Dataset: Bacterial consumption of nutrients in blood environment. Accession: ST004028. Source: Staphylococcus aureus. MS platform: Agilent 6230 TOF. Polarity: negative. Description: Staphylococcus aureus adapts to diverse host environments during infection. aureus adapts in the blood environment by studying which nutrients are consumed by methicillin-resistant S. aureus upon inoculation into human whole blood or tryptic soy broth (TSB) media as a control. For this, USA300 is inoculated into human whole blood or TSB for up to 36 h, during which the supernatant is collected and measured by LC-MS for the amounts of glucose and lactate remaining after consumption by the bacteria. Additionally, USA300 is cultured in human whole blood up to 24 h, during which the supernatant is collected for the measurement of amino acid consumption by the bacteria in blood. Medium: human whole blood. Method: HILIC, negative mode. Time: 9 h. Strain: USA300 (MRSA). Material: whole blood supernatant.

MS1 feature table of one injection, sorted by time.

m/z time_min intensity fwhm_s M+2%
104.953 11.16 2.2e4 119 -
264.146 11.16 1.4e4 8 -
291.166 11.16 1.2e4 11 -
390.880 11.16 1.2e4 73 -
180.843 11.16 8.5e3 27 -
160.955 11.16 7.9e3 33 -
357.134 11.16 6.4e3 16 -
226.047 11.20 1.0e4 25 -
178.841 11.21 1.9e4 93 -
302.099 11.21 1.4e4 5 -
182.025 11.21 1.3e4 44 -
339.215 11.21 1.1e4 5 -
280.914 11.21 1.0e4 16 -
180.839 11.21 9.2e3 65 -
536.883 11.23 2.3e4 67 -
730.812 11.23 8.0e3 25 -
306.919 11.25 1.4e4 80 -
216.019 11.25 7.5e3 19 -
224.997 11.25 7.2e3 8 -
111.862 11.26 1.2e4 16 -
86.987 11.28 3.3e4 79 -
604.869 11.28 1.5e4 55 -
136.862 11.28 1.5e4 53 -
458.868 11.28 1.2e4 65 -
279.071 11.28 1.0e4 28 -
442.894 11.28 7.3e3 67 -
127.987 11.28 6.3e3 134 -
748.314 11.30 8.6e3 7 -
578.866 11.30 7.6e3 44 -
240.931 11.30 6.6e3 32 -
96.970 11.31 1.9e4 117 -
526.855 11.31 1.1e4 69 -
198.951 11.31 9.7e3 9 -
746.789 11.31 8.3e3 61 -
588.893 11.31 7.5e3 45 -
594.841 11.33 1.1e4 58 -
672.852 11.33 1.0e4 52 -
211.972 11.33 7.7e3 6 -
324.891 11.33 6.4e3 81 -
213.943 11.35 2.1e4 33 -
238.931 11.35 1.7e4 89 -
662.826 11.35 8.1e3 56 -
242.943 11.35 7.6e3 9 -
190.927 11.36 6.0e3 10 -
728.332 11.38 1.7e4 8 -
682.325 11.38 7.9e3 7 -
510.880 11.38 6.7e3 57 -
397.081 11.40 8.4e3 9 -
549.083 11.41 7.4e3 13 -
90.126 11.43 1.4e4 6 -
340.068 11.43 7.0e3 27 -
593.933 11.43 6.9e3 9 -
309.131 11.45 3.3e4 5 -
358.024 11.45 2.5e4 7 -
238.023 11.45 2.0e4 8 -
190.038 11.45 1.9e4 7 -
252.043 11.45 1.8e4 7 -
373.999 11.45 1.5e4 8 -
441.985 11.45 1.4e4 8 -
494.000 11.45 1.1e4 8 -
577.960 11.45 1.0e4 9 -
254.042 11.45 9.0e3 9 -
645.946 11.45 8.4e3 8 -
192.034 11.45 8.3e3 10 -
561.985 11.45 8.0e3 8 -
415.981 11.45 7.6e3 8 -
328.029 11.45 7.4e3 6 -
525.946 11.45 6.7e3 9 -
729.909 11.45 6.6e3 6 -
363.967 11.45 6.0e3 6 -
426.011 11.46 1.6e4 9 -
509.973 11.46 1.3e4 8 -
280.010 11.46 8.6e3 8 -
240.039 11.46 8.5e3 5 -
156.063 11.46 7.0e3 5 -
224.994 11.46 6.8e3 7 -
499.944 11.46 6.6e3 10 -
535.077 11.46 6.0e3 5 -
713.931 11.48 6.9e3 8 -
661.918 11.48 5.9e3 14 -
274.175 11.50 1.4e4 11 -
291.165 11.50 9.8e3 8 -
264.147 11.50 9.2e3 8 -
197.024 11.53 6.4e3 9 -
296.971 11.55 7.8e3 7 -
235.034 11.55 7.4e3 29 -
180.843 11.55 6.8e3 8 -
190.927 11.55 6.5e3 12 -
334.933 11.55 6.5e3 7 -
213.944 11.56 1.6e4 11 -
452.921 11.56 1.5e4 69 -
57.976 11.56 9.0e3 137 -
271.958 11.56 8.8e3 14 -
280.918 11.56 6.9e3 19 -
283.018 11.58 1.8e4 7 -
248.039 11.58 1.0e4 122 -
281.021 11.58 1.0e4 17 -
374.906 11.58 9.6e3 65 -
285.153 11.58 7.9e3 5 -
152.995 11.58 6.9e3 11 -
796.323 11.58 6.1e3 5 -
728.333 11.60 1.7e4 5 -
131.081 11.60 1.2e4 7 -
182.987 11.60 1.1e4 28 -
284.012 11.60 8.5e3 11 -
335.044 11.60 8.4e3 7 -
682.327 11.60 7.0e3 5 -
403.032 11.60 6.7e3 7 -
240.084 11.61 9.9e3 17 -
308.134 11.63 3.3e4 7 -
286.026 11.63 2.1e4 41 -
301.070 11.63 9.0e3 22 -
251.099 11.63 8.3e3 16 -
292.043 11.65 7.3e3 9 -
212.017 11.66 2.9e4 10 -
190.038 11.66 2.2e4 10 -
214.013 11.66 1.1e4 22 -
173.102 11.66 1.1e4 7 -
296.039 11.66 1.1e4 13 -
312.032 11.66 9.9e3 9 -
775.325 11.66 8.7e3 7 -
252.044 11.68 2.7e4 8 42
217.052 11.68 1.7e4 4 -
192.035 11.68 9.1e3 9 -
328.030 11.68 7.2e3 8 -
314.032 11.68 6.5e3 6 -
256.955 11.71 2.0e4 29 -
160.955 11.71 1.3e4 27 -
375.137 11.71 1.3e4 11 -
365.036 11.71 1.2e4 17 -
443.135 11.71 8.4e3 15 -
296.979 11.71 8.3e3 15 -
177.067 11.71 7.5e3 4 -
242.097 11.71 6.1e3 21 -
297.045 11.73 2.7e4 9 -
417.047 11.73 1.9e4 10 -
203.055 11.73 1.9e4 11 -
206.960 11.73 1.8e4 24 -
421.144 11.73 1.4e4 13 -
485.032 11.73 1.2e4 10 -
433.022 11.73 1.2e4 9 -
188.968 11.73 1.1e4 21 -
568.996 11.73 1.1e4 10 -
449.157 11.73 1.1e4 7 -
501.008 11.73 1.0e4 10 -
443.129 11.73 8.9e3 11 -
291.201 11.73 8.1e3 5 -
219.965 11.73 6.8e3 6 -
153.001 11.73 6.3e3 8 -
145.044 11.75 2.7e4 11 -
194.974 11.75 2.4e4 118 -
283.010 11.75 2.2e4 11 -
349.060 11.75 1.9e4 10 -
191.102 11.75 1.4e4 10 -
241.088 11.75 1.3e4 18 -
111.862 11.75 1.2e4 15 -
1037.997 11.75 9.1e3 19 -
250.130 11.75 8.5e3 54 -
553.021 11.75 8.4e3 10 -
636.981 11.75 7.8e3 11 -
558.970 11.75 6.2e3 7 -
242.098 11.75 6.0e3 18 -
318.116 11.76 2.4e4 36 -
274.949 11.78 3.0e4 24 -
213.953 11.78 1.9e4 9 -
178.945 11.78 9.9e3 26 -
240.930 11.78 8.9e3 24 -
290.942 11.78 8.6e3 14 -
348.907 11.78 8.3e3 12 -
205.966 11.78 8.1e3 23 -
285.151 11.78 6.3e3 4 -
275.040 11.78 6.2e3 9 -
308.918 11.78 6.1e3 7 -
66.000 11.78 6.0e3 29 -
344.995 11.78 5.9e3 21 -
216.058 11.80 3.2e4 6 -
220.956 11.80 2.0e4 35 -
172.947 11.80 1.8e4 35 -
159.064 11.80 1.5e4 21 -
90.135 11.80 1.5e4 10 -
89.024 11.80 1.3e4 38 -
921.673 11.80 7.8e3 7 -
168.075 11.80 7.0e3 7 -
224.996 11.81 1.1e4 22 -
224.948 11.81 9.3e3 26 -
334.932 11.81 9.2e3 23 -
289.053 11.81 7.8e3 13 -
286.951 11.83 1.9e4 27 -
124.990 11.83 1.8e4 95 -
297.151 11.83 1.8e4 86 -
156.962 11.83 1.7e4 24 -
226.046 11.83 1.2e4 31 -
203.966 11.83 1.0e4 26 -
279.069 11.83 9.9e3 20 -
296.973 11.83 9.7e3 11 -
92.927 11.83 9.2e3 23 -
517.256 11.83 8.7e3 35 -
94.925 11.83 6.6e3 30 -
176.946 11.85 1.3e4 23 -
157.008 11.85 1.2e4 32 -
